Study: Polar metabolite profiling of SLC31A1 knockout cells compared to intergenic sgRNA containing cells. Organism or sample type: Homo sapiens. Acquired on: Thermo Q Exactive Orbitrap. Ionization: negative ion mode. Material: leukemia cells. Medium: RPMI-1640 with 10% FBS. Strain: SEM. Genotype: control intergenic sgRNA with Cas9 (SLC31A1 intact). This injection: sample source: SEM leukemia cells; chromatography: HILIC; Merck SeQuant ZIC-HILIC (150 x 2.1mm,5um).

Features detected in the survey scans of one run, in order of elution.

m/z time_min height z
132.057 0.35 1.5e5 -
122.036 0.35 1.1e5 -
148.052 0.35 1.1e5 -
134.036 0.35 1.1e5 -
145.052 0.35 9.4e4 -
131.036 0.35 9.1e4 -
136.052 0.35 8.5e4 -
106.041 0.37 2.9e5 -
107.036 0.48 1.6e5 -
274.880 0.78 1.2e5 -
138.020 0.86 5.5e5 -
116.928 0.94 9.9e5 -
138.020 0.94 6.3e5 -
107.036 0.96 1.3e5 -
196.903 1.00 1.3e5 -
117.929 1.02 1.2e5 -
132.057 1.11 2.3e5 -
121.052 1.11 1.9e5 -
148.052 1.11 1.8e5 -
133.052 1.11 1.8e5 -
122.036 1.11 1.8e5 -
134.036 1.11 1.6e5 -
131.036 1.11 1.2e5 -
118.041 1.11 1.1e5 -
175.063 1.11 1.1e5 -
163.062 1.11 1.1e5 -
145.052 1.11 1.1e5 -
119.025 1.11 9.9e4 -
147.068 1.11 9.5e4 -
120.057 1.11 9.4e4 -
136.052 1.11 8.9e4 -
159.068 1.11 8.3e4 -
106.041 1.35 2.7e5 -
107.036 1.35 2.2e5 -
121.052 1.35 1.8e5 -
122.036 1.35 1.7e5 -
132.057 1.35 1.7e5 -
148.052 1.35 1.3e5 -
133.052 1.35 1.2e5 -
134.036 1.35 1.1e5 -
145.052 1.35 1.1e5 -
175.063 1.35 8.6e4 -
810.534 1.49 3.6e5 1
821.537 1.49 1.2e5 1
907.538 1.49 9.1e4 1
834.533 1.51 1.2e6 1
836.551 1.51 1.0e6 1
863.572 1.51 8.6e5 1
747.521 1.51 8.1e5 -
911.570 1.51 5.3e5 1
775.554 1.51 4.5e5 -
812.549 1.51 3.9e5 1
909.555 1.51 3.7e5 1
819.523 1.51 2.5e5 1
393.769 1.51 2.4e5 -
647.250 1.51 1.7e5 -
773.539 1.51 1.5e5 -
859.540 1.51 1.4e5 1
901.588 1.51 1.0e5 -
675.282 1.51 8.5e4 -
883.540 1.53 1.1e6 1
748.533 1.53 8.2e5 1
534.302 1.53 7.7e5 1
861.556 1.53 6.4e5 1
786.535 1.53 5.3e5 1
760.519 1.53 4.8e5 1
913.585 1.53 3.4e5 1
865.510 1.53 3.4e5 1
98.398 1.53 2.7e5 -
87.619 1.53 1.8e5 -
619.219 1.53 1.6e5 1
98.509 1.53 1.4e5 -
858.529 1.53 1.3e5 -
332.174 1.53 1.1e5 -
833.522 1.53 1.1e5 -
91.177 1.53 1.1e5 -
717.300 1.53 1.0e5 -
465.304 1.53 8.8e4 -
87.731 1.53 8.5e4 -
626.274 1.55 1.3e6 1
138.020 1.55 6.9e5 -
776.563 1.55 4.4e5 -
746.516 1.55 3.4e5 -
72.703 1.55 3.0e5 -
945.362 1.55 3.0e5 1
298.275 1.55 2.3e5 -
162.982 1.55 1.9e5 -
300.255 1.55 1.6e5 -
670.299 1.55 1.3e5 -
448.244 1.55 1.1e5 -
112.985 1.55 1.0e5 -
688.272 1.55 9.0e4 -
72.702 1.55 8.6e4 -
750.550 1.57 1.1e6 -
328.286 1.57 1.0e6 1
282.280 1.57 9.3e5 1
434.309 1.57 9.1e5 1
473.282 1.57 7.1e5 1
722.517 1.57 5.9e5 -
456.274 1.57 4.4e5 1
536.504 1.57 3.8e5 1
165.041 1.57 3.5e5 -
516.288 1.57 3.2e5 -
326.270 1.57 2.5e5 -
406.278 1.57 2.4e5 -
300.291 1.57 2.2e5 -
668.284 1.57 2.2e5 -
254.249 1.57 1.8e5 -
738.511 1.57 1.6e5 -
342.265 1.57 1.5e5 -
187.098 1.57 1.4e5 -
344.281 1.57 1.4e5 -
310.275 1.57 1.4e5 -
296.260 1.57 1.3e5 -
488.257 1.57 1.2e5 -
500.300 1.57 1.2e5 -
740.527 1.57 1.2e5 -
496.282 1.57 1.1e5 -
409.278 1.57 9.8e4 -
826.563 1.57 9.2e4 -
764.529 1.59 8.3e5 1
697.295 1.59 5.7e5 -
871.596 1.59 4.6e5 -
774.550 1.59 4.6e5 -
866.562 1.59 4.0e5 -
367.231 1.59 3.3e5 -
395.263 1.59 2.3e5 -
239.060 1.59 2.2e5 -
476.276 1.59 2.0e5 -
506.271 1.59 1.9e5 -
724.530 1.59 1.6e5 -
507.369 1.59 1.5e5 -
630.265 1.59 1.2e5 -
807.600 1.59 1.2e5 -
107.036 1.59 1.1e5 -
804.581 1.59 1.1e5 -
280.265 1.59 1.0e5 -
122.036 1.59 9.8e4 -
590.287 1.59 8.7e4 -
818.560 1.61 8.8e5 1
742.542 1.61 8.1e5 1
421.227 1.61 7.0e5 1
822.583 1.61 6.0e5 -
894.591 1.61 5.7e5 1
844.578 1.61 4.8e5 1
892.577 1.61 4.7e5 1
353.216 1.61 4.3e5 -
381.247 1.61 3.9e5 1
223.028 1.61 3.0e5 -
832.575 1.61 2.3e5 -
834.590 1.61 2.1e5 -
857.525 1.61 2.0e5 -
714.512 1.61 1.5e5 -
337.205 1.61 1.4e5 -
334.312 1.61 1.2e5 -
313.149 1.61 1.2e5 -
185.987 1.61 9.7e4 -
868.577 1.62 8.6e5 1
751.554 1.62 4.9e5 1
698.561 1.62 2.6e5 -
135.030 1.62 2.6e5 -
762.514 1.62 2.1e5 1
137.036 1.62 1.4e5 -
253.217 1.62 1.0e5 -
183.012 1.64 1.3e6 -
870.592 1.64 8.1e5 -
700.441 1.64 4.0e5 -
806.596 1.64 1.9e5 -
700.533 1.64 1.8e5 -
794.557 1.66 6.7e5 -
686.426 1.66 6.6e5 -
318.980 1.66 4.2e5 -
672.407 1.66 3.5e5 -
723.521 1.66 2.7e5 -
298.943 1.68 1.0e6 -
842.562 1.68 4.8e5 -
872.607 1.68 4.3e5 -
716.527 1.68 3.5e5 1
482.254 1.68 2.2e5 -
248.080 1.70 1.2e6 -
295.137 1.70 1.1e6 -
763.209 1.70 8.4e5 1
283.137 1.70 8.1e5 -
268.983 1.70 7.9e5 -
214.000 1.70 4.8e5 -
353.974 1.70 4.6e5 -
226.109 1.70 4.6e5 -
94.225 1.70 4.0e5 -
860.615 1.70 3.8e5 1
806.560 1.70 3.5e5 -
79.957 1.70 3.2e5 -
337.185 1.70 3.1e5 -
339.163 1.70 3.1e5 -
353.200 1.70 3.0e5 -
327.164 1.70 2.9e5 -
108.003 1.70 2.8e5 -
746.563 1.70 2.6e5 -
107.991 1.70 2.0e5 -
290.990 1.72 1.0e6 -
323.169 1.72 1.0e6 -
305.019 1.72 8.1e5 -
179.017 1.72 7.9e5 -
269.248 1.72 7.2e5 -
154.003 1.72 6.8e5 -
210.041 1.72 5.8e5 -
81.689 1.72 5.0e5 -
422.770 1.72 4.9e5 -
225.010 1.72 4.8e5 -
279.233 1.72 4.7e5 -
328.184 1.72 4.6e5 -
388.061 1.72 4.5e5 -
205.160 1.72 3.8e5 -
164.018 1.72 3.7e5 -
80.131 1.72 3.2e5 -
241.217 1.72 3.2e5 -
448.137 1.72 2.9e5 -
303.016 1.72 2.9e5 -
311.133 1.72 2.7e5 -
83.246 1.72 2.6e5 -
195.012 1.72 2.2e5 -
91.178 1.72 2.1e5 -
849.612 1.74 1.1e6 -
391.023 1.74 9.4e5 -
382.998 1.74 8.4e5 -
334.001 1.74 8.4e5 -
422.764 1.74 7.9e5 -
257.990 1.74 7.7e5 -
122.991 1.74 7.5e5 -
289.023 1.74 6.9e5 -
316.011 1.74 5.1e5 -
277.975 1.74 3.9e5 -
282.252 1.74 3.7e5 -
229.986 1.74 3.6e5 -
275.013 1.74 3.4e5 -
230.994 1.74 3.3e5 -
81.688 1.74 3.0e5 -
311.295 1.74 2.2e5 -
744.558 1.76 1.3e6 -
763.566 1.76 1.2e6 1
151.981 1.76 9.9e5 -
227.202 1.76 9.4e5 -
94.753 1.76 8.6e5 -
878.978 1.76 8.1e5 1
339.254 1.76 6.5e5 -
363.978 1.76 6.1e5 -
248.582 1.76 4.7e5 -
689.156 1.76 4.3e5 -
285.271 1.76 3.6e5 -
289.980 1.76 3.6e5 -
169.008 1.76 3.5e5 -
321.002 1.76 3.4e5 -
216.124 1.76 3.0e5 -
325.149 1.76 3.0e5 -
94.336 1.76 2.8e5 -
124.994 1.76 2.8e5 -
105.019 1.76 2.0e5 -
185.969 1.78 1.4e6 -
168.966 1.78 1.3e6 -
212.002 1.78 1.3e6 -
447.135 1.78 1.0e6 -
832.988 1.78 9.8e5 -
337.013 1.78 9.3e5 -
94.226 1.78 8.4e5 -
379.207 1.78 8.3e5 -
815.033 1.78 8.2e5 1
94.113 1.78 7.6e5 -
226.009 1.78 6.7e5 -
318.998 1.78 6.6e5 -
105.751 1.78 6.3e5 -
423.231 1.78 6.2e5 -
108.003 1.78 6.0e5 -
182.028 1.78 5.4e5 -
226.027 1.78 5.3e5 -
378.804 1.78 5.0e5 -
297.243 1.78 4.3e5 -
341.061 1.78 4.1e5 -
380.035 1.78 3.5e5 -
94.335 1.78 3.1e5 -
279.975 1.78 2.9e5 -
195.139 1.78 2.6e5 -
175.010 1.78 1.8e5 -
393.022 1.80 1.4e6 1
274.002 1.80 1.3e6 -
299.202 1.80 1.3e6 1
426.987 1.80 7.0e5 -
348.038 1.80 6.5e5 -
110.991 1.80 6.5e5 -
135.986 1.80 6.1e5 -
154.962 1.80 3.4e5 -
120.999 1.80 3.1e5 -
106.995 1.80 2.4e5 -
309.171 1.82 9.2e5 -
199.170 1.82 6.5e5 -
266.032 1.82 5.1e5 -
150.015 1.82 3.9e5 -
288.016 1.82 3.4e5 -
457.977 1.82 3.0e5 -
229.959 1.82 2.7e5 -
551.955 1.83 7.1e5 -
301.218 1.83 6.3e5 -
313.182 1.83 4.9e5 -
894.591 1.83 3.3e5 -
850.615 1.83 2.8e5 -
223.134 1.83 2.3e5 -
806.560 1.83 2.0e5 -
896.608 1.83 1.9e5 -
269.139 1.85 7.2e5 -
458.969 1.85 6.4e5 -
352.981 1.85 4.8e5 -
332.975 1.85 4.8e5 -
485.992 1.85 4.6e5 -
482.255 1.85 3.3e5 -
655.307 1.85 1.7e5 -
91.178 1.85 1.4e5 -
349.977 1.87 9.4e5 -
745.561 1.87 4.7e5 -
185.155 1.87 3.8e5 -
226.181 1.87 3.6e5 -
251.483 1.87 3.1e5 -
107.036 1.87 3.0e5 -
682.015 1.87 2.6e5 -
752.562 1.87 2.3e5 -
873.612 1.87 1.5e5 -
341.197 1.87 1.3e5 -
456.973 1.89 1.2e6 -
503.972 1.89 7.8e5 1
350.985 1.89 7.0e5 -
258.007 1.89 6.4e5 -
860.616 1.89 2.6e5 -
317.212 1.89 2.2e5 -
199.982 1.89 1.8e5 -
795.563 1.89 1.5e5 -
314.184 1.89 1.5e5 -
94.068 1.89 8.6e4 -
639.901 1.91 1.2e6 -
498.289 1.91 3.3e5 1
499.100 1.91 2.6e5 -
583.931 1.91 2.4e5 -
257.981 1.91 2.2e5 -
327.218 1.91 2.1e5 -
334.971 1.91 1.9e5 -
477.080 1.91 1.9e5 -
834.590 1.91 1.8e5 -
270.207 1.91 1.8e5 -
395.020 1.91 1.8e5 -
778.971 1.91 1.8e5 -
149.010 1.91 1.7e5 -
480.310 1.91 1.6e5 -
240.007 1.91 1.6e5 -
778.572 1.91 1.5e5 -
874.623 1.91 1.5e5 -
221.155 1.91 1.4e5 -
353.233 1.91 1.3e5 -
873.676 1.91 1.3e5 -
626.273 1.91 1.2e5 -
812.549 1.91 1.1e5 -
165.041 1.93 8.7e5 -
332.984 1.93 4.1e5 -
515.991 1.93 3.6e5 -
776.564 1.93 2.4e5 -
552.958 1.93 2.4e5 -
253.181 1.93 1.7e5 -
355.120 1.93 1.6e5 -
459.973 1.93 1.3e5 -
355.249 1.93 1.2e5 -
856.613 1.93 1.2e5 -
165.092 1.93 1.2e5 -
299.166 1.93 9.6e4 -
315.197 1.95 9.4e5 1
354.962 1.95 9.2e5 -
376.973 1.95 2.6e5 -
197.049 1.95 2.4e5 -
262.064 1.95 2.1e5 -
357.135 1.95 1.7e5 -
765.574 1.95 1.6e5 -
117.034 1.95 1.5e5 -
177.092 1.95 1.3e5 -
723.520 1.95 1.1e5 -
288.994 1.95 1.0e5 -
373.130 1.97 1.4e6 1
356.959 1.97 3.4e5 -
329.233 1.97 2.9e5 -
329.140 1.97 1.7e5 -
371.113 1.97 1.1e5 -
169.087 1.97 1.1e5 -
221.082 1.97 9.5e4 -
757.101 1.99 4.9e5 1
303.948 1.99 2.5e5 -
318.968 1.99 2.5e5 -
126.012 1.99 1.8e5 -
74.007 1.99 1.4e5 -
485.084 1.99 1.3e5 -
155.108 1.99 1.3e5 -
168.022 1.99 1.2e5 -
700.532 1.99 1.2e5 -
397.018 1.99 1.0e5 -
867.565 1.99 9.6e4 -
591.944 2.01 1.2e6 1
575.949 2.01 5.1e5 1
323.035 2.01 3.0e5 -
